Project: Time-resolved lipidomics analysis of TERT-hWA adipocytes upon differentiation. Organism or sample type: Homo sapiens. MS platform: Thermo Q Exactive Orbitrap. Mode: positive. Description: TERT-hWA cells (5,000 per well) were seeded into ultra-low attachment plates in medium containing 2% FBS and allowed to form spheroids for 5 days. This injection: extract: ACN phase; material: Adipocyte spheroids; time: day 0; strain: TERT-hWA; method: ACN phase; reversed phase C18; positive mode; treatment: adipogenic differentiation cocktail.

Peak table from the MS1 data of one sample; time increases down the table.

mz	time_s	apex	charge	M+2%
282.2284	14	1.2e4	-	-
290.2847	17	1.2e4	-	-
388.3427	17	1.1e4	-	-
770.7815	17	1.1e4	-	-
636.7623	22	1.1e4	-	-
271.1698	28	1.3e4	-	-
573.8491	28	1.3e4	-	-
686.8198	28	1.2e4	-	-
268.1397	30	1.3e4	-	-
708.7465	33	1.3e4	-	-
365.3460	33	1.2e4	-	-
313.2740	36	1.2e4	-	-
780.8078	36	1.0e4	-	-
256.0931	38	1.3e4	-	-
324.2371	38	1.3e4	-	-
311.2558	46	1.4e5	-	-
504.3381	52	1.5e5	-	-
317.1150	52	1.5e5	-	-
289.1416	52	1.5e5	-	-
268.1758	52	1.3e5	-	-
271.1154	52	1.2e5	-	-
403.2311	52	1.2e5	-	-
340.2332	52	1.2e5	-	-
313.1623	52	1.2e5	-	-
365.3011	52	9.8e4	-	-
311.1466	52	9.7e4	-	-
307.1517	52	9.7e4	-	-
313.2351	52	6.2e4	-	-
305.2458	52	5.7e4	-	-
294.1550	54	1.4e5	-	-
296.2433	54	1.1e5	-	-
286.9584	54	1.0e5	-	-
284.9614	54	9.8e4	-	-
337.1987	54	9.4e4	-	-
284.1860	57	1.0e5	-	-
263.1621	57	1.0e5	-	-
351.2146	57	9.3e4	-	-
265.1790	57	5.4e4	-	-
275.1621	60	8.6e4	-	-
270.2065	60	8.4e4	-	-
298.2378	60	8.2e4	-	-
307.1884	60	7.1e4	-	-
321.2045	60	6.5e4	-	-
335.2205	60	6.1e4	-	-
345.2034	60	5.3e4	-	-
340.2119	63	1.5e5	-	-
277.1420	63	1.2e5	-	-
272.2223	63	9.5e4	-	-
309.2043	63	9.1e4	-	-
255.1957	63	8.3e4	-	-
302.2329	63	6.1e4	-	-
289.1782	63	5.5e4	-	-
330.2277	63	4.6e4	-	-
520.7389	63	3.6e4	-	-
258.2067	65	1.0e5	-	-
322.2588	65	7.5e4	-	-
377.2092	65	6.7e4	-	-
316.2484	65	6.4e4	-	-
327.1929	65	6.2e4	-	-
281.2110	65	6.2e4	-	-
283.1903	65	5.6e4	-	-
326.2326	65	5.2e4	-	-
284.2222	65	5.2e4	-	-
319.2258	65	4.8e4	-	-
297.2049	65	4.0e4	-	-
344.2434	65	3.6e4	-	-
546.6146	65	3.5e4	-	-
502.3173	68	1.5e5	-	-
294.2640	68	1.5e5	-	-
311.1849	68	1.2e5	-	-
285.2056	68	3.9e4	-	-
382.2956	68	3.0e4	-	-
338.7966	71	9.9e4	-	-
456.7117	71	8.2e4	-	-
398.7523	71	7.2e4	-	-
303.1948	71	6.6e4	-	-
322.2228	71	6.6e4	-	-
354.2640	71	6.5e4	-	-
454.7141	71	5.7e4	-	-
396.7553	71	5.4e4	-	-
458.7089	71	4.8e4	-	-
514.6700	71	4.2e4	-	-
258.2431	71	2.5e4	-	-
303.2319	73	1.4e5	-	-
356.2797	73	1.3e5	-	-
280.8380	73	1.2e5	-	-
314.2325	73	9.7e4	-	-
342.2639	73	9.4e4	-	-
340.7935	73	8.0e4	-	-
342.2276	73	7.4e4	-	-
334.2953	73	7.4e4	-	-
269.1746	73	6.6e4	-	-
307.2267	73	6.6e4	-	-
310.2376	73	6.0e4	-	-
340.2487	73	5.5e4	-	-
254.2116	73	4.7e4	-	-
400.2698	73	3.1e4	-	-
263.2008	73	2.9e4	-	-
475.2927	76	1.4e5	-	-
289.2163	76	1.1e5	-	-
305.2111	76	1.0e5	-	-
294.2408	76	9.4e4	-	-
270.2431	76	6.3e4	-	-
257.2114	76	5.6e4	-	-
406.7841	76	5.3e4	-	-
332.2433	76	4.4e4	-	-
408.7811	76	4.4e4	-	-
276.2171	76	3.4e4	-	-
341.1941	76	2.6e4	-	-
302.2692	76	2.5e4	-	-
388.2694	76	2.4e4	-	-
271.1695	79	1.2e5	-	-
285.1849	79	1.1e5	-	-
365.2779	79	1.0e5	-	-
282.8350	79	8.5e4	-	-
251.1280	79	7.7e4	-	-
328.2482	79	7.2e4	-	-
254.2481	79	5.4e4	-	-
328.2848	79	4.5e4	-	-
283.2260	79	4.2e4	-	-
346.2590	79	3.6e4	-	-
350.2691	81	1.1e5	-	-
325.1999	81	1.0e5	-	-
587.3671	81	9.7e4	-	-
565.3544	81	8.8e4	-	-
343.1324	81	8.0e4	-	-
370.2590	81	7.9e4	-	-
336.8517	81	3.2e4	-	-
315.2724	81	2.2e4	-	-
376.3062	84	8.9e4	-	-
356.2433	84	7.9e4	-	-
323.2212	84	7.3e4	-	-
348.8254	84	7.0e4	-	-
368.2799	84	6.2e4	-	-
295.2267	84	4.8e4	-	-
358.2953	84	4.0e4	-	-
346.2955	84	3.4e4	-	-
422.7695	84	3.1e4	-	-
326.2689	84	3.0e4	-	-
472.8272	84	1.9e4	-	-
537.3803	87	1.3e5	-	-
515.3673	87	1.3e5	-	-
277.2165	87	1.0e5	-	-
348.2744	87	8.7e4	-	-
293.2101	87	8.4e4	-	-
287.2006	87	8.2e4	-	-
337.2355	87	8.1e4	-	-
320.2433	87	7.6e4	-	-
499.3148	87	7.5e4	-	-
280.2485	87	6.1e4	-	-
332.2588	87	5.8e4	-	-
370.2016	87	4.6e4	-	-
350.8222	87	4.5e4	-	-
352.8246	87	2.4e4	-	-
342.8287	87	1.7e4	-	-
277.1799	90	1.2e5	-	-
493.3540	90	1.2e5	-	-
316.2850	90	7.8e4	-	-
366.3008	90	3.7e4	-	-
336.2533	90	2.9e4	-	-
280.8904	90	2.2e4	-	-
365.1363	92	1.5e5	-	-
384.2749	92	1.3e5	-	-
364.2847	92	5.6e4	-	-
291.1950	92	5.0e4	-	-
271.1155	92	4.2e4	-	-
360.2747	92	3.1e4	-	-
271.2057	92	2.6e4	-	-
307.1882	95	1.4e5	-	-
339.2168	95	1.2e5	-	-
382.2590	95	9.3e4	-	-
427.3147	95	7.9e4	-	-
330.2641	95	6.5e4	-	-
340.2847	95	3.2e4	-	-
265.2165	98	9.7e4	-	-
294.2426	98	8.1e4	-	-
378.3216	98	5.9e4	-	-
310.2742	98	5.9e4	-	-
255.1783	98	2.8e4	-	-
339.2528	98	2.5e4	-	-
330.2278	98	2.4e4	-	-
277.1625	98	2.1e4	-	-
330.1702	100	1.3e5	-	-
369.3476	100	1.2e5	-	-
251.2007	100	8.6e4	-	-
415.1062	100	8.3e4	-	-
425.1351	100	7.7e4	-	-
477.0969	100	7.6e4	-	-
499.0792	100	5.7e4	-	-
380.2231	100	5.2e4	-	-
493.1226	100	4.8e4	-	-
398.1741	100	4.6e4	-	-
483.0937	100	4.1e4	-	-
473.0653	100	3.2e4	-	-
261.2215	100	3.1e4	-	-
390.2491	100	2.1e4	-	-
372.2747	103	1.1e5	-	-
288.2536	103	8.4e4	-	-
343.2591	103	8.4e4	-	-
660.4902	103	6.5e4	-	-
412.3063	103	5.5e4	-	-
286.2743	103	4.4e4	-	-
289.1787	103	3.5e4	-	-
551.0814	103	2.6e4	-	-
390.2853	106	9.5e4	-	-
529.3829	106	8.0e4	-	-
620.4375	106	7.8e4	-	-
616.4638	106	6.4e4	-	-
368.3162	106	5.6e4	-	-
314.3054	106	5.4e4	-	-
256.3001	106	4.5e4	-	-
346.8804	106	4.2e4	-	-
420.8118	106	2.5e4	-	-
507.3695	108	1.1e5	-	-
576.4112	108	8.3e4	-	-
262.1804	108	7.1e4	-	-
572.4373	108	6.6e4	-	-
334.2742	108	4.0e4	-	-
345.2402	108	3.7e4	-	-
347.2558	108	3.0e4	-	-
273.8613	108	2.5e4	-	-
273.2212	108	2.4e4	-	-
365.3457	108	2.2e4	-	-
532.3522	111	1.5e5	-	-
636.3993	111	1.4e5	-	-
488.3257	111	1.2e5	-	-
577.4111	111	1.1e5	-	-
532.3844	111	9.2e4	-	-
528.4114	111	8.6e4	-	-
324.2533	111	7.8e4	-	-
469.3936	111	7.0e4	-	-
364.8105	111	5.6e4	-	-
430.8410	111	5.3e4	-	-
366.8070	111	2.8e4	-	-
550.8439	111	2.6e4	-	-
342.1680	114	1.2e5	-	-
864.6260	114	9.4e4	-	-
310.2015	114	8.5e4	-	-
484.3851	114	7.4e4	-	-
352.2482	114	7.1e4	-	-
366.2642	114	6.4e4	-	-
265.1438	114	6.4e4	-	-
399.1785	114	5.7e4	-	-
394.2956	114	2.5e4	-	-
284.8496	114	2.4e4	-	-
283.8902	114	2.4e4	-	-
300.8222	114	2.4e4	-	-
416.3740	114	1.9e4	-	-
280.2483	114	1.9e4	-	-
281.1730	117	9.0e4	-	-
374.3268	117	7.6e4	-	-
278.8935	117	7.4e4	-	-
318.3006	117	5.9e4	-	-
276.2172	117	5.4e4	-	-
702.5002	117	4.6e4	-	-
646.4563	117	2.6e4	-	-
320.2584	119	1.1e5	-	-
318.2430	119	1.1e5	-	-
440.3590	119	8.9e4	-	-
658.4742	119	7.8e4	-	-
444.3321	119	7.6e4	-	-
322.2734	119	3.2e4	-	-
360.2382	119	3.1e4	-	-
412.1892	119	2.4e4	-	-
326.2540	119	1.8e4	-	-
614.4481	122	1.2e5	-	-
396.3324	122	9.5e4	-	-
400.3064	122	6.3e4	-	-
372.3110	122	4.5e4	-	-
476.3590	122	4.4e4	-	-
344.2798	122	4.2e4	-	-
323.2212	122	2.9e4	-	-
388.2694	122	2.4e4	-	-
570.4221	125	1.5e5	1	-
352.3060	125	1.3e5	-	-
398.2905	125	1.3e5	-	-
275.2372	125	1.0e5	-	-
338.3054	125	9.0e4	-	-
810.5578	125	4.8e4	-	-
366.3218	125	3.8e4	-	-
257.1899	125	3.5e4	-	-
394.2587	125	2.9e4	-	-
462.1472	125	2.3e4	-	-
602.9313	125	2.1e4	-	-
371.1630	127	1.4e5	1	-
766.5316	127	8.9e4	-	-
439.1506	127	6.0e4	-	-
491.1126	127	5.3e4	-	-
429.1220	127	5.2e4	-	-
580.4166	127	5.0e4	-	-
468.3088	127	4.3e4	-	-
513.0948	127	3.6e4	-	-
335.2789	127	3.5e4	-	-
507.1384	127	3.4e4	-	-
394.2388	127	2.8e4	-	-
356.3160	127	2.1e4	-	-
338.2688	127	2.1e4	-	-
304.1756	127	1.9e4	-	-
305.2688	130	1.4e5	-	-
558.4033	130	6.4e4	2	-
398.3264	130	2.2e4	-	-
375.0668	130	2.1e4	-	-
401.2325	133	1.3e5	-	-
390.2853	133	1.3e5	-	-
367.2095	133	8.0e4	-	-
362.2539	133	7.7e4	-	-
514.3774	133	7.3e4	2	-
536.3905	133	6.9e4	2	-
298.2743	133	3.7e4	-	-
374.2693	135	1.5e5	-	-
329.2112	135	1.3e5	-	-
466.3745	135	5.5e4	-	-
253.2161	135	5.1e4	-	-
391.1079	135	5.0e4	-	-
580.9185	135	3.1e4	-	-
586.4536	135	3.0e4	-	-
291.2317	135	2.9e4	-	-
356.2434	135	2.4e4	-	-
283.1903	135	1.9e4	-	-
269.2092	138	1.5e5	-	-
422.3481	138	1.3e5	-	-
284.8700	138	1.2e5	-	-
261.2427	138	1.1e5	-	-
262.8881	138	1.1e5	-	-
529.3829	138	1.0e5	-	-
492.3643	138	8.1e4	2	-
278.2692	138	7.3e4	-	-
470.3510	138	6.2e4	2	-
271.1905	138	6.1e4	-	-
852.5688	138	5.5e4	-	-
340.2484	138	3.4e4	-	-
420.8249	138	2.1e4	-	-
386.3270	138	2.0e4	-	-
507.3696	141	1.5e5	-	-
376.2844	141	1.1e5	-	-
808.5423	141	9.1e4	-	-
448.3380	141	5.7e4	2	-
313.2155	141	5.2e4	-	-
542.4269	141	4.5e4	-	-
404.8201	141	3.8e4	-	-
482.8560	141	3.4e4	-	-
368.8097	141	2.8e4	-	-
370.3318	141	2.7e4	-	-
878.6413	141	2.1e4	-	-
481.3570	141	2.1e4	-	-
634.8013	141	2.0e4	-	-
378.3218	143	1.4e5	-	-
306.8519	143	1.2e5	-	-
494.3248	143	1.1e5	1	-
350.2904	143	8.1e4	-	-
420.2598	143	8.1e4	-	-
362.8660	143	4.8e4	-	-
414.8683	143	4.7e4	-	-
498.4004	143	4.5e4	-	-
498.8273	143	4.1e4	-	-
294.8785	143	3.8e4	-	-
764.5159	146	1.1e5	-	-
544.3408	146	9.2e4	-	-
318.2641	146	5.6e4	-	-
378.8386	146	3.8e4	-	-
334.2952	146	3.7e4	-	-
394.2963	146	3.4e4	-	-
258.2431	146	3.4e4	-	-
834.6156	146	3.3e4	-	-
436.7975	146	2.8e4	-	-
720.4899	148	1.0e5	-	-
429.3192	148	6.7e4	-	-
530.4056	148	6.7e4	-	-
454.3745	148	4.9e4	-	-
790.5890	148	4.4e4	1	-
629.3699	148	2.5e4	-	-
409.3722	151	1.1e5	-	-
864.6259	151	9.1e4	-	-
480.3537	151	7.3e4	-	-
584.4376	151	7.3e4	-	-
294.8659	151	6.8e4	-	-
746.5631	151	6.3e4	-	-
336.2904	151	4.7e4	-	-
273.2246	151	3.5e4	-	-
382.8374	151	3.0e4	-	-
293.2476	151	3.0e4	-	-
486.7979	151	2.7e4	-	-
322.2730	151	2.5e4	-	-
323.1904	151	2.3e4	-	-
364.8503	151	1.8e4	-	-
520.3407	154	9.1e4	-	-
376.3425	154	8.0e4	-	-
356.9097	154	7.2e4	-	-
676.4636	154	6.7e4	-	-
309.2040	154	6.7e4	-	-
570.3567	154	5.9e4	-	-
356.3889	154	5.3e4	-	-
410.3482	154	3.5e4	-	-
430.8541	154	2.4e4	-	-
504.7843	154	2.4e4	-	-
332.2434	154	2.2e4	-	-
505.1281	154	1.9e4	-	-
398.2329	156	1.5e5	-	-
540.4115	156	1.0e5	-	-
341.2666	156	7.7e4	-	-
